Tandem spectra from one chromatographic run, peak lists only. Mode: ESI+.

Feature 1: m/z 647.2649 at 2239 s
<mz_values>197.072 198.075 209.071 223.087 224.092 225.102 235.087 236.092 237.103 238.107 421.193 423.208 424.211 431.151 432.155 433.192 435.208 438.195 439.203 440.207 441.218 442.222 451.203 452.206 453.218 454.222 621.380 647.267</mz_values>
<intensity_values>100 14 4 23 6 4 20 4 10 2 4 7 2 13 5 2 4 2 50 15 36 10 12 4 12 3 4 14</intensity_values>

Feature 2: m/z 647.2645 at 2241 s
<mz_values>197.072 198.075 209.072 223.087 224.093 225.103 235.087 236.092 237.103 238.107 407.213 421.192 423.208 431.152 432.155 433.192 435.208 438.195 439.203 440.207 441.218 442.222 451.202 452.206 453.219 454.222 621.379 647.267</mz_values>
<intensity_values>100 13 5 23 5 5 20 4 10 2 2 3 6 14 4 2 3 2 49 16 38 10 12 3 12 4 3 14</intensity_values>

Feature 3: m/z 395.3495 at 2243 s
<mz_values>71.086 83.085 95.085 109.102 199.968 209.072 210.075 222.079 223.085 234.079 235.086 236.095 237.100 238.106 250.110 251.116 323.260 327.234 334.204 335.206 345.352 363.244 364.248 375.244 393.256 393.297 393.322 395.351</mz_values>
<intensity_values>1 1 1 1 1 13 2 11 2 3 3 6 2 1 4 2 2 1 5 2 1 17 4 3 3 1 3 100</intensity_values>

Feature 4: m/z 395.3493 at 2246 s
<mz_values>134.097 181.076 197.069 199.966 209.072 210.075 211.088 221.071 222.080 223.085 234.079 235.086 236.096 237.102 250.112 334.205 363.244 364.246 375.245 393.257 393.322 395.351</mz_values>
<intensity_values>1 1 1 1 7 1 1 1 7 2 1 2 1 1 1 1 11 3 1 1 1 100</intensity_values>

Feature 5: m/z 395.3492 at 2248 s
<mz_values>95.085 181.076 209.072 210.074 222.079 223.086 235.087 236.095 239.083 250.111 322.252 323.259 334.205 363.244 364.247 375.240 393.255 393.315 395.351</mz_values>
<intensity_values>1 1 7 1 8 2 1 2 1 1 1 1 1 10 2 1 1 1 100</intensity_values>

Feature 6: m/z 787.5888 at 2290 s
<mz_values>71.085 73.065 74.068 117.091 189.149 190.153 226.951 233.190 235.087 255.232 256.235 257.237 277.217 299.256 317.157 357.998 358.981 359.988 360.979 361.980 363.246 377.259 389.258 405.254 485.348 633.508 634.518 787.592</mz_values>
<intensity_values>1 1 1 2 4 1 2 2 1 26 5 1 3 1 1 1 5 1 3 1 3 2 1 1 1 3 1 100</intensity_values>

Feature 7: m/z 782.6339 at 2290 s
<mz_values>73.065 74.068 99.080 117.091 118.096 145.123 189.149 190.152 191.155 255.233 256.236 261.207 277.215 363.243</mz_values>
<intensity_values>39 2 1 35 1 4 100 12 3 16 3 2 1 3</intensity_values>

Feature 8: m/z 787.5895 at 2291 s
<mz_values>73.065 87.044 89.060 101.072 117.092 119.096 133.086 189.149 190.153 191.151 226.951 233.191 255.161 255.233 256.235 277.216 358.980 359.981 360.979 363.244 377.259 378.265 408.365 433.333 485.343 633.512 634.512 787.592</mz_values>
<intensity_values>2 1 1 1 1 1 1 5 2 1 1 1 1 24 4 2 4 1 3 3 1 1 1 1 1 1 1 100</intensity_values>

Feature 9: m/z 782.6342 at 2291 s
<mz_values>73.065 74.068 117.091 118.094 145.123 189.149 190.152 191.153 226.952 255.233 256.236 261.206 358.981 363.243</mz_values>
<intensity_values>33 2 33 2 3 100 11 1 1 20 3 3 1 3</intensity_values>

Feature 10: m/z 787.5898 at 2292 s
<mz_values>73.065 87.045 101.072 117.090 118.096 161.118 189.149 190.152 191.156 226.952 233.189 255.233 256.236 257.240 277.217 278.221 299.258 358.981 360.979 363.243 633.509 634.512 787.593</mz_values>
<intensity_values>2 1 1 1 1 1 3 2 1 1 1 24 4 1 2 1 1 2 2 1 1 1 100</intensity_values>

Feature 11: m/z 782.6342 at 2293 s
<mz_values>73.065 74.068 117.091 118.094 145.122 189.149 190.153 191.154 255.233 256.236 261.207 277.218 363.243 633.508</mz_values>
<intensity_values>37 2 33 2 4 100 11 1 19 4 3 1 2 1</intensity_values>

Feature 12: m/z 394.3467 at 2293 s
<mz_values>181.077 182.082 195.092 199.965 209.071 210.076 211.087 221.071 222.079 223.084 235.087 236.095 237.099 250.111 251.118 263.204 322.254 323.260 348.221 363.244 364.247 365.251 375.241 392.269 392.330 394.347</mz_values>
<intensity_values>3 1 1 1 73 10 2 2 80 16 2 40 7 2 2 1 2 1 3 100 26 2 2 1 1 79</intensity_values>

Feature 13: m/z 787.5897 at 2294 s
<mz_values>73.065 89.060 117.091 118.096 189.149 190.152 191.156 226.952 233.191 255.233 256.236 277.219 358.983 360.980 363.241 633.509 634.504 787.592</mz_values>
<intensity_values>2 1 1 1 4 2 1 1 1 20 5 2 2 1 1 1 1 100</intensity_values>

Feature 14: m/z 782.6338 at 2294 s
<mz_values>73.065 74.069 99.081 117.091 118.095 145.123 189.149 190.153 191.156 226.952 255.233 256.236 261.207 277.216 363.241 633.503</mz_values>
<intensity_values>39 2 1 32 2 4 100 13 2 1 21 3 3 2 2 1</intensity_values>

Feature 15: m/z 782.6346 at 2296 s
<mz_values>73.065 74.068 117.091 118.095 145.123 189.149 190.153 191.154 255.233 256.237 261.207 277.216 633.505</mz_values>
<intensity_values>35 1 27 3 5 100 13 2 18 3 2 1 1</intensity_values>

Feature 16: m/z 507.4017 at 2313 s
<mz_values>85.101 89.061 95.085 101.071 102.128 122.098 197.071 209.071 251.120 282.223 283.224 292.204 297.153 320.238 322.253 343.192 376.299 394.348 395.351 396.354 404.334 432.362 465.340 467.335 467.348 488.425 505.461 507.403</mz_values>
<intensity_values>4 2 3 7 3 3 4 3 3 4 3 3 3 6 5 4 5 100 31 5 4 4 6 3 3 3 3 5</intensity_values>

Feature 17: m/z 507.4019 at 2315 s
<mz_values>69.069 95.086 101.071 102.127 113.096 122.096 251.122 252.123 282.223 292.206 293.210 320.239 322.252 324.325 343.192 376.301 394.348 395.352 396.354 404.331 421.352 432.362 465.339 467.352 477.311 488.426 504.463 507.402</mz_values>
<intensity_values>2 4 12 2 2 2 2 2 5 2 2 4 3 2 3 4 100 32 3 2 2 4 4 3 2 2 2 5</intensity_values>

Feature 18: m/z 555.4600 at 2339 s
<mz_values>101.072 203.074 209.072 221.073 240.152 250.189 251.119 252.121 267.177 268.178 286.219 304.230 305.286 307.181 317.159 318.161 319.155 337.235 338.240 386.212 387.219 388.223 389.219 485.348 486.354 487.341 553.445 555.461</mz_values>
<intensity_values>3 1 1 2 2 1 2 1 13 3 2 1 1 1 21 4 3 4 1 5 24 4 3 4 2 1 2 100</intensity_values>

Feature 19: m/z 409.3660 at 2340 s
<mz_values>95.085 181.076 198.081 209.072 210.077 211.087 222.079 223.086 224.093 236.095 237.101 250.111 296.203 298.217 348.219 377.260 378.264 379.267 407.307 409.366</mz_values>
<intensity_values>1 1 3 31 8 4 42 13 1 8 2 1 1 1 1 36 8 2 100 50</intensity_values>

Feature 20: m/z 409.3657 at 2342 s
<mz_values>181.076 198.079 209.072 210.076 211.087 221.072 222.079 223.086 224.092 236.095 237.100 250.112 322.256 348.220 377.260 378.263 379.266 394.309 407.307 409.366</mz_values>
<intensity_values>3 2 38 6 6 1 52 16 2 7 1 1 1 2 58 16 2 1 92 100</intensity_values>

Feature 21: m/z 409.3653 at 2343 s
<mz_values>81.070 95.086 181.078 197.072 198.080 209.072 210.075 211.087 221.072 222.079 223.086 224.090 235.086 236.096 237.102 250.110 322.254 348.221 377.259 378.263 379.266 394.312 407.307 407.332 409.366</mz_values>
<intensity_values>1 1 1 1 2 24 5 3 1 32 8 1 1 5 2 1 1 1 37 11 2 1 39 2 100</intensity_values>

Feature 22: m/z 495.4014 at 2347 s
<mz_values>90.977 101.071 212.239 226.254 299.221 313.236 327.199 327.250 380.426 381.430 429.332 455.330 457.348 458.342 495.403</mz_values>
<intensity_values>1 2 2 1 2 2 1 1 3 1 2 1 1 1 100</intensity_values>

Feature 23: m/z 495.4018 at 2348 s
<mz_values>101.071 212.238 226.254 299.220 313.236 327.252 380.426 381.430 429.334 455.334 458.342 495.403</mz_values>
<intensity_values>1 1 1 1 1 1 2 1 1 1 1 100</intensity_values>

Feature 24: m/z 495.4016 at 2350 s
<mz_values>90.977 101.071 212.238 299.220 313.237 327.253 380.426 429.333 495.403</mz_values>
<intensity_values>1 1 1 1 1 1 2 1 100</intensity_values>

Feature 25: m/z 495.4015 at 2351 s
<mz_values>90.977 101.071 212.238 380.427 495.403</mz_values>
<intensity_values>1 1 1 1 100</intensity_values>

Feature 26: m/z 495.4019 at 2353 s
<mz_values>90.977 101.071 212.238 380.427 429.331 458.342 495.403</mz_values>
<intensity_values>1 1 1 2 1 1 100</intensity_values>

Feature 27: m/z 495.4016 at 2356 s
<mz_values>90.977 101.071 212.238 226.253 269.209 329.212 360.325 380.427 381.429 453.317 455.334 458.341 495.403</mz_values>
<intensity_values>2 2 1 1 1 1 1 2 1 1 1 1 100</intensity_values>

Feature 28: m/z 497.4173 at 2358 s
<mz_values>90.977 101.071 115.086 212.238 226.253 269.209 329.213 360.323 380.425 381.428 458.339 459.343 495.403 495.569 497.419</mz_values>
<intensity_values>2 2 1 1 1 2 1 1 3 1 2 1 58 1 100</intensity_values>

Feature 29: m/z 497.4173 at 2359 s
<mz_values>90.977 101.071 212.237 226.254 238.999 269.210 329.213 360.325 380.426 381.428 455.333 458.342 494.568 495.404 497.419</mz_values>
<intensity_values>2 1 1 1 1 2 1 1 3 1 1 2 1 31 100</intensity_values>

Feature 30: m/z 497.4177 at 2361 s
<mz_values>90.977 101.071 212.237 226.252 269.209 329.216 380.427 381.428 458.341 494.566 495.404 497.419</mz_values>
<intensity_values>2 1 1 1 1 1 2 1 1 1 15 100</intensity_values>

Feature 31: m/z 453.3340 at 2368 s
<mz_values>69.045 71.086 85.101 187.037 188.040 224.107 226.124 226.217 238.124 254.249 280.170 308.202 309.209 310.216 311.223 326.213 327.216 328.228 338.250 340.262 350.248 364.263 366.279 368.259 409.349 424.359 425.362 453.329</mz_values>
<intensity_values>3 9 4 100 9 7 3 9 3 9 3 18 6 8 3 49 9 7 3 3 6 3 3 6 4 14 4 6</intensity_values>

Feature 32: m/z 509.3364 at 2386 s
<mz_values>71.086 85.101 89.060 101.071 172.116 192.070 193.076 195.124 221.072 222.075 223.078 239.082 263.089 352.361 380.354 381.357 477.314</mz_values>
<intensity_values>2 2 5 5 1 1 4 2 100 18 2 3 1 2 7 3 1</intensity_values>

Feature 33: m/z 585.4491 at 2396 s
<mz_values>89.060 101.071 158.965 182.020 197.072 226.952 289.178 327.162 361.189 417.266 421.186 457.369 471.380 472.391 473.393 475.377 528.382 529.386 541.460 542.463 543.466 544.474 557.456 558.459 583.430 583.441 583.506 585.452</mz_values>
<intensity_values>1 2 1 1 1 1 1 1 1 1 2 1 1 2 1 1 2 3 52 21 3 1 3 2 1 1 1 100</intensity_values>

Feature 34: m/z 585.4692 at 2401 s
<mz_values>89.060 90.976 101.072 158.964 197.074 226.952 242.926 243.942 255.056 337.237 361.187 409.367 415.249 421.184 451.363 471.378 472.389 497.473 529.390 541.460 542.463 543.466 545.474 557.454 583.442 583.464 583.507 585.471</mz_values>
<intensity_values>1 1 3 1 1 2 1 1 1 1 1 1 1 2 1 1 1 1 1 20 5 1 1 2 1 1 1 100</intensity_values>

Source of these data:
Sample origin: Pseudomonas aurantiaca
Mass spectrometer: maXis
Preparation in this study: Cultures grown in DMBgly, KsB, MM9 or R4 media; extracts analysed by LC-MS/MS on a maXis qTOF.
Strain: PB-St2
Data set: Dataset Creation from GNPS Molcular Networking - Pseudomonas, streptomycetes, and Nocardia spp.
